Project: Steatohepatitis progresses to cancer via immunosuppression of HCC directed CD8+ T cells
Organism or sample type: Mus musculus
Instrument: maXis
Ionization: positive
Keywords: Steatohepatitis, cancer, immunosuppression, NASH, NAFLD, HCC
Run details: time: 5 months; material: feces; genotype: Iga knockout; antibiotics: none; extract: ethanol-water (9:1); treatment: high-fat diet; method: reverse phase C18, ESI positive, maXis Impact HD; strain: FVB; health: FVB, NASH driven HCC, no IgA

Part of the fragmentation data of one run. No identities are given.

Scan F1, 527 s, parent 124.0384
(124.039, 999)
(93.020, 64)

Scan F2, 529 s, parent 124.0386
(124.038, 999)
(80.047, 69)

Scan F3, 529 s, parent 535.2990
(535.300, 999)
(195.001, 258)
(341.304, 247)
(176.989, 120)
(184.071, 93)
(532.386, 93)
(533.387, 67)
(533.343, 66)
(342.308, 57)
(313.270, 51)

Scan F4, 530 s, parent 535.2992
(535.300, 999)
(195.001, 187)
(176.990, 124)
(341.301, 121)
(533.352, 92)
(184.074, 91)
(443.252, 71)
(313.274, 45)
(269.033, 40)
(367.325, 40)

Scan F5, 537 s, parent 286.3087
(286.309, 999)
(284.332, 342)
(273.154, 91)
(241.921, 89)
(253.129, 75)
(270.135, 75)
(248.101, 73)
(252.852, 73)
(149.011, 71)
(173.133, 71)

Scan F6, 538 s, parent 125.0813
(125.078, 999)
(107.026, 198)
(80.049, 164)
(78.036, 137)
(97.027, 130)

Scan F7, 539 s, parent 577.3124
(577.310, 999)
(575.412, 767)
(433.229, 419)
(574.378, 187)
(247.026, 153)
(265.035, 134)
(184.076, 127)
(313.272, 115)
(145.088, 99)
(276.069, 99)

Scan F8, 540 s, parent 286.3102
(286.306, 999)
(284.327, 203)
(85.104, 198)
(111.962, 198)
(151.196, 146)
(153.957, 141)
(119.089, 132)
(168.065, 122)
(274.057, 118)
(206.021, 113)

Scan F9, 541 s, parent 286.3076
(286.307, 999)
(284.331, 277)
(85.101, 103)
(203.190, 91)
(267.258, 74)
(271.135, 74)
(227.126, 68)
(245.154, 68)
(216.126, 65)
(81.071, 57)

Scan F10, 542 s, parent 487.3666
(487.367, 999)
(485.318, 223)
(485.288, 216)
(485.414, 53)
(471.344, 53)
(313.274, 42)
(444.421, 40)
(221.143, 37)
(149.131, 36)
(235.088, 36)

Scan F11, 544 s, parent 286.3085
(286.309, 999)
(284.330, 249)
(97.996, 166)
(149.131, 147)
(281.077, 144)
(193.115, 131)
(277.167, 124)
(267.821, 118)
(195.108, 109)
(207.109, 102)

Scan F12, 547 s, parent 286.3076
(286.309, 999)
(264.227, 157)
(228.068, 132)
(119.088, 128)
(123.118, 117)
(205.109, 117)
(267.141, 117)
(204.991, 113)
(158.961, 106)
(271.105, 99)

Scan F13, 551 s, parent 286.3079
(286.307, 999)
(268.074, 70)
(149.135, 62)
(85.104, 57)
(146.102, 57)
(206.023, 57)
(132.118, 54)
(136.926, 49)
(145.049, 49)
(206.104, 49)

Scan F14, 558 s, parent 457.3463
(457.348, 999)
(115.033, 65)
(260.141, 44)
(319.158, 42)
(455.357, 42)
(454.353, 38)
(111.111, 37)
(245.224, 36)
(415.224, 36)
(295.237, 35)

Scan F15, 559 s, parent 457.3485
(457.348, 999)
(455.232, 121)
(455.345, 105)
(115.036, 103)
(455.286, 98)
(455.313, 92)
(147.115, 64)
(119.086, 53)
(261.839, 50)
(271.142, 49)

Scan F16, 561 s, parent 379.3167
(379.318, 999)
(336.233, 238)
(213.143, 226)
(236.138, 195)
(201.906, 176)
(377.262, 172)
(336.712, 133)
(95.087, 121)
(221.074, 121)
(257.130, 121)

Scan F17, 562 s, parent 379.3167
(379.316, 999)
(341.176, 160)
(207.178, 144)
(251.092, 137)
(211.076, 114)
(332.872, 114)
(377.279, 114)
(106.065, 110)
(174.098, 110)
(342.283, 103)

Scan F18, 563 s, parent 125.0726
(84.960, 999)
(84.055, 307)
(116.974, 208)

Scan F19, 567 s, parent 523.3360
(155.011, 999)
(523.338, 694)
(229.046, 554)
(521.313, 472)
(173.019, 402)
(520.376, 176)
(521.413, 116)
(520.307, 108)
(351.324, 102)
(107.087, 93)

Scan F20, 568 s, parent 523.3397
(155.010, 999)
(523.340, 766)
(229.047, 691)
(521.317, 365)
(173.019, 166)
(230.048, 158)
(341.301, 155)
(277.298, 135)
(81.073, 132)
(367.403, 127)

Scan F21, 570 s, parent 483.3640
(483.366, 999)
(481.366, 139)
(115.036, 43)
(481.285, 17)
(234.149, 16)
(480.505, 14)
(392.324, 14)
(313.275, 13)
(416.258, 13)
(480.268, 13)

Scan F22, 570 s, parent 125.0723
(84.962, 999)
(115.961, 353)
(116.969, 264)

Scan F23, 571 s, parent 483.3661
(483.365, 999)
(481.364, 135)
(481.321, 32)
(197.079, 23)
(115.037, 14)
(480.307, 14)
(481.555, 14)
(391.314, 14)
(480.065, 12)
(460.765, 12)

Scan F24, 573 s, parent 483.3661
(483.367, 999)
(197.081, 360)
(481.362, 306)
(469.294, 73)
(237.114, 63)
(209.152, 59)
(263.130, 58)
(191.145, 46)
(189.089, 42)
(480.558, 42)

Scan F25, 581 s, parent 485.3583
(485.357, 999)
(483.366, 593)
(482.370, 130)
(321.273, 126)
(115.037, 72)
(483.302, 66)
(197.081, 63)
(322.278, 63)
(313.274, 62)
(235.094, 46)

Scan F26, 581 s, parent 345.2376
(345.238, 999)
(343.192, 561)
(343.150, 84)
(343.124, 77)
(287.225, 75)
(312.165, 69)
(311.229, 64)
(130.074, 60)
(189.119, 60)
(229.135, 60)

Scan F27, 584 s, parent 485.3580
(485.356, 999)
(483.370, 762)
(482.365, 74)
(483.269, 70)
(197.081, 61)
(206.125, 55)
(115.038, 50)
(321.276, 50)
(191.183, 48)
(290.176, 47)

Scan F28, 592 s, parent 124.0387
(124.039, 999)
(107.059, 53)

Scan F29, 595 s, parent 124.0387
(124.039, 999)
(78.034, 37)

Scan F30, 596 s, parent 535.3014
(535.301, 999)
(533.373, 82)
(532.340, 57)
(532.372, 48)
(533.271, 41)
(132.099, 36)
(81.073, 35)
(355.274, 31)
(533.449, 31)
(491.303, 30)

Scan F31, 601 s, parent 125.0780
(125.080, 999)
(84.961, 319)
(115.964, 259)
(117.959, 241)
(113.026, 211)
(84.045, 151)
(120.984, 144)

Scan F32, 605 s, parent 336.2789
(336.279, 999)
(196.138, 340)
(131.000, 308)
(205.148, 177)
(187.129, 141)
(317.233, 111)
(81.072, 83)
(244.003, 83)
(167.040, 78)
(299.226, 78)

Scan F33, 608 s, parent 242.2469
(242.250, 999)
(224.150, 371)
(154.964, 95)
(168.117, 81)
(159.078, 78)
(161.133, 68)
(198.135, 66)
(188.136, 64)
(206.149, 64)
(240.180, 61)

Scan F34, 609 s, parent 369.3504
(369.349, 999)
(163.146, 189)
(149.132, 182)
(175.152, 135)
(76.037, 125)
(134.111, 113)
(85.102, 110)
(189.161, 106)
(135.113, 103)
(346.293, 101)

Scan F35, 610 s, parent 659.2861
(659.287, 999)
(339.285, 177)
(363.212, 41)
(656.538, 41)
(340.288, 37)
(656.455, 37)
(657.519, 36)
(657.424, 35)
(95.084, 30)
(607.402, 27)

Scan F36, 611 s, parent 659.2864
(659.287, 999)
(339.286, 172)
(340.291, 68)
(345.209, 37)
(607.384, 37)
(657.399, 32)
(657.562, 30)
(657.523, 28)
(656.524, 27)
(657.464, 25)

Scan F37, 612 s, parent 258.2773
(258.277, 999)
(85.103, 262)
(239.125, 212)
(109.103, 193)
(225.161, 166)
(75.047, 147)
(186.096, 134)
(241.134, 129)
(87.046, 120)
(103.078, 120)

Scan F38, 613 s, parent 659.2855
(659.286, 999)
(339.284, 808)
(340.289, 322)
(657.465, 75)
(656.457, 70)
(341.293, 49)
(657.380, 43)
(656.407, 42)
(657.527, 34)
(363.217, 31)

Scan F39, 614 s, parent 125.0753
(115.964, 999)
(119.059, 387)

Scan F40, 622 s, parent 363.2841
(363.287, 999)
(130.983, 390)
(137.131, 233)
(361.277, 233)
(203.026, 195)
(151.089, 188)
(323.138, 188)
(154.061, 180)
(284.289, 173)
(229.111, 165)

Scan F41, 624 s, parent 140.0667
(140.067, 999)
(96.076, 55)

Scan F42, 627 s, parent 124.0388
(124.038, 999)
(124.087, 514)
(123.050, 134)
(123.093, 89)
(124.066, 75)

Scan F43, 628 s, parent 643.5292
(643.524, 999)
(641.473, 191)
(641.411, 137)
(264.263, 56)
(500.416, 55)
(302.219, 53)
(640.495, 49)
(320.219, 48)
(501.355, 47)
(641.912, 45)

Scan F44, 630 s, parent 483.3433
(483.344, 999)
(481.359, 146)
(481.302, 24)
(480.341, 21)
(463.374, 18)
(140.068, 18)
(480.549, 18)
(339.218, 14)
(313.272, 13)
(460.814, 13)

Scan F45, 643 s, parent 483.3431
(483.341, 999)
(481.364, 338)
(480.516, 324)
(481.550, 173)
(313.273, 86)
(389.200, 86)
(481.325, 65)
(258.168, 64)
(351.903, 60)
(462.407, 57)

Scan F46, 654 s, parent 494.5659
(494.565, 999)
(81.069, 36)
(491.380, 34)
(180.143, 26)
(492.342, 26)
(477.386, 25)
(492.367, 25)
(379.122, 24)
(477.844, 24)
(344.944, 23)

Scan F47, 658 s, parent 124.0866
(124.086, 999)
(78.033, 44)

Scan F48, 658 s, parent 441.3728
(441.372, 999)
(95.085, 123)
(439.319, 108)
(269.221, 80)
(425.382, 76)
(439.368, 74)
(121.101, 71)
(308.123, 69)
(315.273, 67)
(396.129, 63)

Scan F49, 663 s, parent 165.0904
(165.091, 999)
(124.088, 246)
(137.096, 102)
(83.062, 77)
(120.080, 71)
(138.085, 66)
(84.961, 59)
(128.920, 43)
(149.862, 41)
(119.075, 36)

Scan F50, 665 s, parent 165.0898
(165.089, 999)
(124.085, 134)
(120.079, 106)
(149.057, 70)
(137.101, 49)
(145.955, 48)
(148.087, 41)
(121.091, 39)
(146.051, 30)
(119.087, 21)

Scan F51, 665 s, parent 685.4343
(685.436, 999)
(347.277, 93)
(683.532, 75)
(367.063, 69)
(682.512, 64)
(572.468, 54)
(669.451, 54)
(683.409, 54)
(355.241, 53)
(641.204, 53)

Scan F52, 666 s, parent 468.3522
(468.353, 999)
(243.167, 121)
(465.362, 105)
(466.521, 94)
(241.103, 79)
(445.314, 72)
(167.063, 70)
(313.161, 70)
(428.214, 70)
(429.293, 70)

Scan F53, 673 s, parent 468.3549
(468.357, 999)
(465.369, 607)
(465.847, 166)
(466.529, 140)
(449.240, 132)
(458.432, 121)
(325.179, 113)
(192.913, 109)
(164.079, 98)
(451.356, 98)

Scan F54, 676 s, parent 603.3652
(603.365, 999)
(600.479, 97)
(601.447, 60)
(601.479, 47)
(366.264, 37)
(601.347, 28)
(258.191, 26)
(185.133, 26)
(583.460, 25)
(601.293, 25)

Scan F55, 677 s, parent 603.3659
(603.367, 999)
(600.464, 162)
(601.471, 125)
(601.341, 48)
(305.244, 44)
(595.936, 37)
(161.136, 34)
(370.248, 34)
(187.108, 32)
(331.251, 32)

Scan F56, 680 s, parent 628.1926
(371.100, 999)
(355.067, 698)
(223.061, 667)
(225.041, 467)
(356.070, 395)
(299.060, 380)
(372.100, 306)
(285.009, 250)
(445.122, 203)
(297.084, 195)

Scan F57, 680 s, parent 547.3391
(547.339, 999)
(545.419, 134)
(544.406, 66)
(545.346, 52)
(529.493, 47)
(144.080, 38)
(527.396, 35)
(285.178, 30)
(219.172, 29)
(251.177, 29)

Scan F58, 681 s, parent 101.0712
(101.071, 999)
(98.010, 84)

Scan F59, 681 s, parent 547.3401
(547.337, 999)
(545.415, 170)
(544.405, 105)
(279.229, 43)
(463.211, 39)
(272.103, 37)
(545.225, 33)
(415.353, 31)
(96.087, 29)
(545.479, 29)

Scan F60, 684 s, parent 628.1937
(371.098, 999)
(355.068, 507)
(299.059, 465)
(223.064, 386)
(356.063, 297)
(359.026, 284)
(372.103, 282)
(625.440, 193)
(281.048, 184)
(373.107, 166)

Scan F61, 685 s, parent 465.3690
(465.367, 999)
(463.368, 182)
(435.373, 61)
(325.194, 59)
(285.189, 51)
(423.159, 49)
(445.819, 47)
(83.086, 46)
(192.099, 44)
(193.080, 44)

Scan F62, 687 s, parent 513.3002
(513.297, 999)
(457.239, 73)
(202.097, 50)
(510.862, 50)
(494.920, 42)
(458.244, 36)
(251.078, 33)
(220.105, 32)
(233.058, 31)
(344.240, 31)

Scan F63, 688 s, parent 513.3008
(513.300, 999)
(511.339, 69)
(510.347, 68)
(510.848, 68)
(291.124, 57)
(389.316, 46)
(511.378, 43)
(341.271, 42)
(277.211, 41)
(464.415, 41)

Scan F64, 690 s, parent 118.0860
(118.085, 999)
(100.070, 36)

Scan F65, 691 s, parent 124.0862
(124.087, 999)
(78.034, 22)

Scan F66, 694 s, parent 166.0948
(166.094, 999)
(124.087, 359)
(125.069, 79)
(107.063, 63)

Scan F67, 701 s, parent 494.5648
(494.565, 999)
(242.285, 11)

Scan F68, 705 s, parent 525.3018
(525.296, 999)
(522.596, 197)
(523.593, 98)
(469.246, 76)
(411.166, 59)
(470.253, 48)
(216.017, 46)
(468.231, 45)
(523.397, 42)
(522.430, 36)

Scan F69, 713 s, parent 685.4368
(685.436, 999)
(683.550, 118)
(184.074, 82)
(683.504, 67)
(682.554, 47)
(208.087, 46)
(331.259, 45)
(644.282, 45)
(683.408, 45)
(683.375, 43)

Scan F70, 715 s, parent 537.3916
(537.392, 999)
(258.156, 140)
(173.093, 99)
(302.222, 72)
(303.223, 43)
(534.469, 37)
(300.289, 32)
(259.158, 32)
(174.099, 21)
(535.361, 19)

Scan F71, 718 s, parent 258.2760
(258.275, 999)
(235.892, 183)
(151.082, 135)
(247.113, 123)
(203.894, 116)
(215.160, 112)
(215.889, 97)
(172.064, 94)
(117.965, 75)
(145.051, 67)

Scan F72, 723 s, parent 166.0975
(166.094, 999)
(120.082, 236)
(84.045, 148)
(124.097, 134)
(107.061, 130)
(80.050, 106)
(83.059, 102)
(103.054, 102)
(147.928, 102)
(125.078, 97)

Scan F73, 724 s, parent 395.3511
(236.130, 999)
(393.253, 881)
(149.129, 764)
(393.205, 705)
(178.074, 676)
(97.091, 617)
(125.128, 617)
(349.837, 617)
(307.811, 588)
(352.369, 559)

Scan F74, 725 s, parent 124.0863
(124.087, 999)
(124.040, 286)
(123.091, 102)
(123.053, 33)
(123.966, 26)
(124.132, 18)
(123.938, 17)
(123.072, 16)

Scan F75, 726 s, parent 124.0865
(124.086, 999)
(121.962, 11)

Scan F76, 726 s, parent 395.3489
(395.347, 999)
(142.133, 183)
(355.859, 146)
(231.018, 100)
(266.154, 100)
(243.123, 96)
(392.830, 96)
(289.013, 83)
(390.335, 79)

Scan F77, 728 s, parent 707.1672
(707.172, 999)
(299.065, 199)
(447.120, 153)
(373.099, 132)
(704.544, 105)
(184.068, 95)
(431.083, 89)
(372.103, 85)
(704.484, 73)
(356.070, 72)

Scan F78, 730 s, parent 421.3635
(421.359, 999)
(399.337, 407)
(107.087, 145)
(83.088, 136)
(255.196, 127)
(122.060, 122)
(164.054, 118)
(209.023, 113)
(361.296, 108)
(259.244, 104)

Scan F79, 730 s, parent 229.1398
(229.139, 999)
(186.980, 159)
(128.059, 110)
(213.116, 107)
(149.066, 70)
(142.992, 52)
(169.123, 49)
(187.929, 49)
(189.107, 34)

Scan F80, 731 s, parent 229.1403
(229.139, 999)
(172.085, 160)
(145.954, 123)
(190.122, 84)
(204.986, 84)
(117.071, 71)
(181.980, 71)
(184.889, 66)
(186.949, 60)
(200.944, 60)

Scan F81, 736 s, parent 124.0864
(124.086, 999)
(115.964, 10)

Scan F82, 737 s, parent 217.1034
(217.102, 999)
(195.968, 90)
(151.940, 73)

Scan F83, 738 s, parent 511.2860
(142.939, 999)
(508.542, 522)
(511.284, 318)
(509.545, 312)
(509.585, 254)
(279.227, 165)
(441.333, 153)
(319.265, 141)
(223.173, 101)
(151.137, 95)

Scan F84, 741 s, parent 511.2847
(142.937, 999)
(508.548, 491)
(508.580, 321)
(511.286, 211)
(509.556, 184)
(263.206, 130)
(509.592, 122)
(209.157, 119)
(339.296, 92)
(441.346, 89)

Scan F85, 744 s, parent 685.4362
(685.435, 999)
(683.573, 122)
(683.519, 115)
(301.110, 75)
(583.459, 55)
(682.507, 52)
(473.958, 50)
(588.526, 49)
(204.082, 47)
(667.479, 47)

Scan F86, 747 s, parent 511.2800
(142.938, 999)
(508.574, 423)
(511.278, 254)
(509.583, 165)
(133.091, 76)
(319.260, 73)
(279.231, 64)
(119.864, 54)
(232.061, 54)
(447.260, 53)

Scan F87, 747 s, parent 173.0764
(173.077, 999)
(130.062, 538)
(112.116, 44)

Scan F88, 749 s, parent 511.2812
(142.937, 999)
(508.575, 964)
(509.579, 560)
(511.280, 301)
(508.541, 291)
(160.949, 288)
(283.266, 99)
(443.315, 99)
(508.231, 99)
(268.267, 96)

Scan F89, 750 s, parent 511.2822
(142.937, 999)
(508.578, 647)
(508.551, 450)
(511.281, 444)
(509.571, 291)
(509.239, 147)
(279.230, 132)
(301.255, 113)
(142.888, 98)
(144.939, 98)

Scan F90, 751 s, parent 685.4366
(685.432, 999)
(683.505, 298)
(109.101, 111)
(87.050, 93)
(184.069, 84)
(151.096, 81)
(502.490, 81)
(662.475, 71)
(491.397, 69)
(532.365, 69)

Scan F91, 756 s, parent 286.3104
(286.308, 999)
(261.899, 236)
(210.888, 163)
(216.071, 159)
(233.891, 150)
(123.114, 124)
(151.123, 111)
(245.870, 107)
(279.876, 107)
(269.130, 103)

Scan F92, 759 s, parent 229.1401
(229.138, 999)
(184.885, 84)
(160.135, 77)
(170.082, 77)
(118.963, 74)
(150.065, 67)
(188.117, 67)
(189.112, 67)
(227.123, 63)

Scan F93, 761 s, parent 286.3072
(261.897, 999)
(263.890, 494)
(240.873, 484)
(117.957, 389)
(262.849, 379)
(228.891, 295)
(281.905, 295)
(234.895, 284)
(251.891, 284)
(267.200, 284)

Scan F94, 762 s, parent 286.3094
(286.308, 999)
(261.892, 424)
(228.891, 159)
(233.899, 124)
(246.129, 117)
(251.911, 117)
(192.870, 109)
(216.924, 109)
(107.046, 106)
(137.032, 106)

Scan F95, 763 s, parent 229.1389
(229.138, 999)
(163.971, 139)
(175.102, 107)
(191.114, 78)
(150.100, 73)
(147.948, 58)
(90.977, 47)
(145.954, 47)
(165.956, 47)

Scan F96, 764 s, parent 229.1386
(229.141, 999)
(172.083, 136)
(211.123, 101)
(98.095, 89)
(163.962, 82)
(171.053, 60)
(182.954, 60)
(186.982, 44)

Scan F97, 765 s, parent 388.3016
(106.065, 999)
(107.068, 156)
(388.299, 134)
(341.195, 36)
(83.092, 34)
(370.890, 33)
(177.104, 31)
(313.692, 31)

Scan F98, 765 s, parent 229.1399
(229.138, 999)
(119.976, 102)
(116.973, 88)
(142.991, 85)
(189.110, 85)
(124.087, 80)
(199.118, 67)
(186.984, 51)
(168.082, 43)
(158.939, 40)

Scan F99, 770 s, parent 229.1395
(229.139, 999)
(119.975, 201)
(148.093, 124)
(211.099, 98)
(211.146, 85)
(184.885, 67)
(199.099, 64)

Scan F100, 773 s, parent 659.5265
(659.522, 999)
(657.527, 643)
(656.487, 154)
(656.529, 143)
(355.259, 74)
(646.160, 72)
(421.260, 58)
(567.472, 58)
(339.286, 57)
(656.581, 57)
